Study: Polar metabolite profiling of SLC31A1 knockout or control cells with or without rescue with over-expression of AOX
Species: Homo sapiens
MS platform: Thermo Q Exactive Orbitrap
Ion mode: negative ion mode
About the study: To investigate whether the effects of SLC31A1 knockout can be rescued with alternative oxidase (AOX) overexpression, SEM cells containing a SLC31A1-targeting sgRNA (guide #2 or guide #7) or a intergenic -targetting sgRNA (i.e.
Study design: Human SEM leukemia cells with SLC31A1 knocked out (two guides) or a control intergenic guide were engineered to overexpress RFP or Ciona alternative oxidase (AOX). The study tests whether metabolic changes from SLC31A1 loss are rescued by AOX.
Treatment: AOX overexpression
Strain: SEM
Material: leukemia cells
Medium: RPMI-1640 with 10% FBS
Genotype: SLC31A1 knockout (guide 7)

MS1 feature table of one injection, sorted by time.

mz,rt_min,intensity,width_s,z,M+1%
83.014,9.67,1.5e6,13,-,-
291.084,9.67,6.2e5,10,-,-
249.062,9.67,5.4e5,15,-,-
353.073,9.67,2.7e5,9,-,-
487.095,9.67,2.5e5,12,-,-
207.051,9.67,2.0e5,31,-,-
529.086,9.67,1.8e5,14,-,-
511.074,9.67,1.4e5,12,-,-
247.094,9.67,1.3e5,9,-,-
150.002,9.67,1.2e5,9,-,-
156.996,9.67,1.2e5,9,-,-
190.948,9.67,1.0e5,12,-,-
397.100,9.67,8.4e4,6,-,-
279.036,9.67,8.4e4,4,-,-
371.047,9.67,8.1e4,4,-,-
653.103,9.67,7.8e4,10,-,-
147.019,9.67,7.5e4,6,-,-
318.048,9.67,7.4e4,12,-,-
390.104,9.67,7.1e4,16,-,-
193.036,9.70,1.1e6,15,1,12
129.014,9.70,2.3e5,10,-,-
546.100,9.70,1.6e5,12,-,-
172.026,9.70,1.2e5,25,-,-
143.072,9.70,9.9e4,12,-,-
128.980,9.70,9.4e4,10,-,-
411.079,9.70,8.5e4,10,-,-
164.028,9.70,8.2e4,7,-,-
242.176,9.70,7.7e4,19,-,-
343.020,9.72,2.8e5,8,-,-
364.038,9.72,2.5e5,12,-,-
483.079,9.72,7.9e4,19,-,-
395.084,9.72,3.2e5,16,-,-
147.023,9.72,2.7e5,15,-,-
175.017,9.72,2.1e5,6,-,-
84.009,9.72,1.2e5,9,-,-
567.119,9.72,8.8e4,25,-,-
385.016,9.72,8.4e4,7,-,-
564.112,9.74,7.7e4,10,-,-
71.014,9.75,1.2e6,6,-,-
219.051,9.75,6.5e5,16,-,-
584.125,9.75,4.3e5,15,1,33
359.063,9.75,4.1e5,12,1,26
221.030,9.75,3.0e5,12,-,-
523.074,9.75,2.8e5,9,-,-
286.920,9.75,1.2e5,67,-,-
513.091,9.75,1.1e5,21,-,-
199.171,9.75,1.1e5,6,-,-
317.051,9.75,1.1e5,6,-,-
421.042,9.75,1.1e5,7,-,-
392.051,9.75,1.1e5,6,-,-
377.054,9.75,9.9e4,7,-,-
394.071,9.75,9.5e4,19,-,-
413.059,9.75,8.8e4,16,-,-
439.053,9.75,8.2e4,15,-,-
558.067,9.75,7.4e4,3,-,-
427.112,9.75,7.3e4,18,-,-
257.982,9.77,1.2e6,3,-,-
396.962,9.77,7.4e5,3,-,-
259.987,9.77,1.9e5,6,-,-
602.136,9.77,1.6e5,18,-,-
350.037,9.77,8.4e4,15,-,-
133.014,9.77,4.4e5,27,-,-
228.052,9.77,4.4e5,16,-,-
217.036,9.77,4.3e5,22,-,-
191.028,9.77,3.6e5,10,-,-
189.052,9.77,2.3e5,30,-,-
337.078,9.77,2.1e5,15,-,-
190.951,9.77,1.5e5,10,-,-
598.038,9.77,1.4e5,10,-,-
171.103,9.77,1.3e5,10,-,-
185.987,9.77,1.3e5,19,-,-
365.038,9.77,1.1e5,11,-,-
423.115,9.77,1.0e5,29,-,-
429.089,9.77,1.0e5,5,-,-
336.047,9.77,9.0e4,6,-,-
371.021,9.77,8.9e4,9,-,-
280.983,9.77,7.6e4,7,-,-
459.078,9.77,7.6e4,6,-,-
129.014,9.80,2.6e5,12,-,-
229.012,9.80,2.2e5,11,-,-
146.983,9.80,1.8e5,15,-,-
78.959,9.82,5.3e5,15,-,-
147.024,9.82,4.7e5,10,-,-
578.961,9.82,2.3e5,19,-,-
208.047,9.82,2.2e5,21,-,-
331.031,9.82,1.8e5,14,-,-
405.029,9.82,1.7e5,26,-,-
481.039,9.82,1.6e5,11,-,-
149.046,9.82,1.4e5,48,-,-
113.013,9.82,1.1e5,9,-,-
329.052,9.82,1.0e5,24,-,-
448.994,9.82,9.8e4,16,-,-
640.028,9.84,1.8e5,13,1,27
658.037,9.84,1.2e5,13,1,27
71.014,9.85,1.5e6,7,-,-
346.057,9.85,1.1e6,15,1,14
73.029,9.85,5.2e5,27,-,-
152.981,9.85,3.8e5,27,-,-
423.040,9.85,2.9e5,18,-,-
340.061,9.85,2.8e5,12,-,-
290.968,9.85,2.7e5,12,-,-
86.033,9.85,2.1e5,13,-,-
466.003,9.85,2.0e5,13,1,31
533.066,9.85,1.5e5,8,-,-
617.034,9.85,1.3e5,12,1,28
246.975,9.85,1.2e5,10,-,-
103.040,9.85,1.2e5,18,-,-
381.543,9.85,1.2e5,9,-,-
355.053,9.85,1.1e5,13,-,-
134.025,9.85,1.1e5,10,-,-
158.925,9.85,9.0e4,6,-,-
520.991,9.86,7.7e4,13,-,-
390.037,9.87,9.9e5,13,-,-
112.012,9.87,7.3e5,25,-,-
88.012,9.87,7.2e5,19,-,-
365.054,9.87,7.0e5,9,-,-
347.043,9.87,5.8e5,7,1,9
853.060,9.87,4.4e5,13,1,36
447.991,9.87,3.6e5,13,-,-
217.016,9.87,2.4e5,19,-,-
364.057,9.87,1.9e5,7,-,-
343.030,9.87,1.3e5,14,-,-
361.041,9.87,1.2e5,21,-,-
397.044,9.87,1.0e5,7,-,-
266.060,9.87,9.8e4,4,-,-
154.048,9.87,8.1e4,22,-,-
230.986,9.87,7.8e4,6,-,-
251.018,9.87,7.2e4,6,-,-
245.972,9.89,1.3e6,13,-,-
443.014,9.89,4.7e5,12,1,17
425.004,9.89,4.4e5,12,-,-
461.025,9.89,1.2e5,12,1,16
599.020,9.89,9.1e4,10,1,32
323.029,9.89,9.1e5,12,1,16
130.999,9.89,7.1e5,19,-,-
134.047,9.89,5.7e5,22,-,-
294.050,9.89,4.9e5,12,-,-
441.050,9.89,2.4e5,15,-,-
380.052,9.89,1.9e5,7,-,-
353.054,9.89,1.8e5,8,-,-
515.056,9.89,1.7e5,9,-,-
177.004,9.89,1.7e5,9,-,-
140.983,9.89,1.6e5,24,-,-
89.013,9.89,1.6e5,16,-,-
185.009,9.89,1.5e5,13,-,-
281.028,9.89,1.4e5,15,-,-
313.045,9.89,1.3e5,9,-,-
387.058,9.89,1.1e5,6,-,-
102.020,9.89,1.1e5,15,-,-
303.054,9.89,9.5e4,10,-,-
231.015,9.89,9.4e4,13,-,-
579.964,9.89,8.9e4,15,1,54
601.073,9.89,8.7e4,13,-,-
382.081,9.89,8.5e4,4,-,-
335.976,9.89,8.0e4,15,-,-
487.022,9.89,7.7e4,6,-,-
368.056,9.92,6.0e5,3,1,22
386.066,9.92,4.7e5,3,-,-
257.982,9.92,4.4e5,3,-,-
177.041,9.92,3.6e5,12,-,-
362.042,9.92,1.8e5,5,-,-
174.013,9.92,1.5e5,39,-,-
190.948,9.92,1.5e5,9,-,-
128.980,9.92,1.5e5,16,-,-
338.074,9.92,1.3e5,4,-,-
84.017,9.92,1.2e5,13,-,-
318.095,9.92,9.5e4,12,-,-
336.047,9.92,8.8e4,6,-,-
319.067,9.92,8.8e4,3,-,-
486.077,9.92,8.7e4,10,-,-
86.001,9.92,7.8e4,6,-,-
321.066,9.92,7.4e4,21,-,-
302.534,9.94,6.5e5,10,1,7
112.988,9.94,6.4e5,6,-,-
129.015,9.94,3.0e5,10,-,-
608.080,9.94,1.9e5,11,-,-
201.041,9.94,1.5e5,45,-,-
249.026,9.94,1.4e5,20,-,-
115.040,9.94,1.3e5,90,-,-
156.001,9.94,1.2e5,45,-,-
202.073,9.94,1.0e5,7,-,-
233.155,9.94,8.8e4,6,-,-
230.067,9.94,8.0e4,7,-,-
154.994,9.94,7.7e4,10,-,-
424.043,9.97,1.1e6,10,-,-
320.063,9.97,4.2e5,24,-,-
440.999,9.97,3.1e5,9,1,17
479.085,9.97,2.7e5,16,1,10
193.008,9.97,2.0e5,93,-,-
613.144,9.97,2.0e5,9,-,-
361.019,9.97,1.9e5,8,-,-
559.098,9.97,1.6e5,9,-,-
541.084,9.97,1.4e5,13,-,-
183.030,9.97,1.3e5,9,-,-
454.093,9.97,1.3e5,27,-,-
422.989,9.97,9.8e4,5,-,-
449.075,9.97,9.7e4,26,-,-
114.056,9.97,9.5e4,15,-,-
319.048,9.97,9.4e4,9,-,-
365.038,9.97,8.8e4,3,-,-
363.069,9.97,8.5e4,7,-,-
297.083,9.97,7.7e4,9,-,-
465.090,9.97,7.3e4,4,-,-
258.039,9.99,1.3e5,10,-,-
170.010,9.99,9.3e4,26,-,-
377.035,9.99,9.2e4,9,-,-
154.048,9.99,8.2e4,6,-,-
241.036,9.99,7.7e4,4,-,-
656.025,10.01,1.1e5,17,1,24
399.042,10.02,8.3e5,13,1,14
417.053,10.02,8.2e5,10,1,12
251.041,10.02,1.8e5,32,-,-
175.033,10.02,1.7e5,12,-,-
283.068,10.02,1.5e5,17,-,-
253.050,10.02,9.8e4,9,-,-
531.051,10.02,9.2e4,9,-,-
223.025,10.02,8.5e4,15,-,-
94.030,10.02,8.5e4,20,-,-
582.110,10.02,8.1e4,12,-,-
406.032,10.04,9.0e5,13,-,-
634.048,10.04,3.7e5,14,1,26
118.999,10.04,2.6e5,21,-,-
421.025,10.04,1.7e5,15,-,-
755.082,10.04,1.7e5,10,-,-
153.031,10.04,1.7e5,69,-,-
175.017,10.04,1.7e5,11,-,-
456.994,10.04,1.5e5,11,-,-
549.094,10.04,1.4e5,15,1,15
175.031,10.04,1.2e5,9,-,-
128.007,10.04,1.2e5,19,-,-
189.021,10.04,1.2e5,36,-,-
152.036,10.04,9.7e4,33,-,-
134.025,10.04,8.8e4,21,-,-
242.176,10.04,8.3e4,24,-,-
525.110,10.04,8.0e4,4,-,-
416.041,10.06,7.0e5,12,-,-
459.006,10.06,9.3e4,15,-,-
598.104,10.07,1.2e5,9,-,-
864.053,10.07,9.1e4,6,-,-
151.051,10.07,7.7e4,6,-,-
242.031,10.07,7.7e4,12,-,-
422.027,10.09,1.6e6,11,-,-
201.004,10.09,9.3e5,19,-,-
424.026,10.09,9.2e5,9,-,-
437.020,10.09,7.1e5,12,1,16
228.997,10.09,5.3e5,17,-,-
342.077,10.09,4.4e5,27,1,24
438.983,10.09,2.2e5,9,1,16
163.032,10.09,2.2e5,14,-,-
417.041,10.09,2.0e5,8,-,-
207.025,10.09,2.0e5,12,-,-
197.996,10.09,1.9e5,32,-,-
233.011,10.09,1.2e5,14,-,-
452.993,10.09,1.1e5,11,-,-
108.992,10.09,1.0e5,29,-,-
179.056,10.09,9.9e4,13,-,-
534.970,10.09,9.6e4,6,-,-
162.969,10.09,7.1e4,6,-,-
163.018,10.12,1.8e5,9,-,-
156.996,10.12,9.2e4,8,-,-
365.073,10.14,2.1e5,30,-,-
171.139,10.14,1.6e5,35,-,-
593.101,10.14,1.3e5,17,-,-
246.062,10.14,1.0e5,7,-,-
74.991,10.14,7.2e4,15,-,-
555.065,10.16,1.0e5,14,-,-
112.988,10.17,5.1e5,6,-,-
84.009,10.17,8.8e4,12,-,-
118.023,10.17,8.6e4,12,-,-
347.041,10.19,5.8e5,13,1,13
302.052,10.19,3.1e5,33,-,-
116.035,10.19,1.8e5,507,-,-
399.058,10.19,1.5e5,18,-,-
455.086,10.19,1.4e5,11,-,-
262.057,10.19,1.2e5,12,-,-
175.032,10.19,1.1e5,9,-,-
157.087,10.19,1.0e5,8,-,-
159.030,10.19,9.0e4,8,-,-
187.098,10.19,8.9e4,14,-,-
325.079,10.19,8.9e4,8,-,-
411.079,10.19,8.6e4,21,-,-
287.041,10.19,8.0e4,17,-,-
459.002,10.19,7.9e4,10,-,-
138.986,10.19,7.8e4,9,-,-
424.083,10.19,7.4e4,15,-,-
335.026,10.19,7.2e4,11,-,-
571.078,10.19,7.2e4,17,-,-
232.046,10.22,9.2e4,15,-,-
172.958,10.22,8.4e4,9,-,-
127.004,10.24,1.2e6,5,-,-
337.042,10.24,7.6e5,11,-,-
407.009,10.24,1.7e5,11,-,-
366.069,10.24,1.3e5,19,-,-
143.072,10.24,9.6e4,26,-,-
169.008,10.24,8.3e4,17,-,-
112.988,10.27,5.9e5,8,-,-
431.084,10.27,4.1e5,23,1,21
369.032,10.27,2.8e5,14,-,-
385.027,10.27,2.5e5,11,-,-
172.025,10.27,1.8e5,38,-,-
378.019,10.27,1.8e5,22,-,-
86.025,10.27,1.6e5,27,-,-
408.087,10.27,1.6e5,18,-,-
527.070,10.27,1.2e5,17,-,-
175.033,10.27,9.9e4,8,-,-
129.039,10.27,9.2e4,21,-,-
426.983,10.27,8.4e4,12,-,-
197.912,10.27,8.3e4,14,-,-
124.994,10.27,7.6e4,15,-,-
163.032,10.27,7.3e4,6,-,-
362.006,10.29,4.5e5,14,-,-
376.021,10.29,3.5e5,14,-,-
78.959,10.30,5.2e5,6,-,-
394.032,10.30,4.3e5,15,-,-
229.012,10.30,1.5e5,12,-,-
205.036,10.30,1.2e5,24,-,-
338.045,10.30,8.9e4,11,-,-
155.035,10.30,7.6e4,6,-,-
395.028,10.32,1.5e6,15,-,-
107.024,10.32,1.4e5,17,-,-
387.042,10.32,1.4e5,10,-,-
463.074,10.32,1.3e5,15,1,25
118.030,10.32,1.3e5,44,-,-
355.016,10.32,1.3e5,8,-,-
288.997,10.32,9.6e4,11,-,-
139.004,10.32,9.5e4,8,-,-
349.041,10.32,9.4e4,15,-,-
376.998,10.32,8.8e4,5,-,-
271.046,10.32,7.7e4,20,-,-
171.067,10.32,7.6e4,24,-,-
185.082,10.32,7.4e4,26,-,-
154.048,10.32,7.2e4,20,-,-
257.982,10.34,4.7e5,5,-,-
394.035,10.34,1.4e5,14,-,-
322.045,10.35,3.4e5,9,-,-
185.112,10.35,1.0e5,40,-,-
329.052,10.35,9.7e4,14,-,-
154.994,10.35,9.6e4,18,-,-
279.073,10.35,8.6e4,24,-,-
307.007,10.37,8.5e4,12,-,-
293.052,10.37,4.8e5,23,-,-
108.004,10.37,2.4e5,70,-,-
187.025,10.37,2.4e5,17,-,-
350.037,10.37,1.5e5,12,-,-
523.073,10.37,8.4e4,12,-,-
407.084,10.39,6.5e5,39,-,-
333.060,10.40,6.9e5,10,1,12
78.959,10.40,6.9e5,9,-,-
261.949,10.40,6.5e5,18,-,-
273.073,10.40,3.5e5,12,-,-
318.016,10.40,3.1e5,8,-,-
333.028,10.40,2.8e5,8,1,21
396.032,10.40,2.0e5,14,-,-
459.079,10.40,1.9e5,20,-,-
408.048,10.40,1.7e5,5,-,-
194.947,10.40,1.6e5,12,-,-
176.936,10.40,1.6e5,12,-,-
243.063,10.40,1.4e5,11,-,-
107.999,10.40,1.2e5,21,-,-
366.971,10.40,9.1e4,11,-,-
231.015,10.40,8.3e4,12,-,-
263.944,10.40,8.2e4,6,-,-
389.074,10.42,1.5e5,20,-,-
319.012,10.42,1.1e6,8,1,8
461.058,10.42,8.4e5,10,1,18
112.988,10.42,5.2e5,8,-,-
425.094,10.42,3.8e5,36,1,20
259.023,10.42,2.6e5,11,-,-
275.022,10.42,2.6e5,6,-,-
133.020,10.42,2.2e5,12,-,-
133.009,10.42,2.0e5,11,-,-
365.036,10.42,1.6e5,6,-,-
153.990,10.42,1.6e5,18,-,-
213.041,10.42,1.5e5,12,-,-
154.003,10.42,1.5e5,6,-,-
146.025,10.42,1.3e5,39,-,-
356.063,10.42,1.3e5,10,-,-
132.974,10.42,1.1e5,9,-,-
185.987,10.42,1.1e5,36,-,-
157.087,10.42,1.0e5,11,-,-
304.992,10.42,1.0e5,19,-,-
174.013,10.42,9.1e4,12,-,-
441.069,10.42,8.9e4,14,-,-
195.030,10.42,8.9e4,17,-,-
175.017,10.42,8.3e4,14,-,-
133.055,10.42,7.8e4,8,-,-
266.060,10.42,7.3e4,5,-,-
441.090,10.42,7.1e4,12,-,-
295.068,10.44,5.6e5,24,1,18
345.059,10.44,2.6e5,11,-,-
279.036,10.44,2.4e5,18,1,7
305.033,10.44,1.7e5,11,-,-
421.063,10.44,1.3e5,26,-,-
303.036,10.45,7.7e5,14,-,-
348.026,10.45,4.9e5,12,-,-
521.116,10.45,1.9e5,14,1,32
507.044,10.45,1.8e5,9,-,-
381.068,10.45,1.7e5,15,1,30
481.065,10.45,1.7e5,11,-,-
511.075,10.45,1.6e5,29,-,-
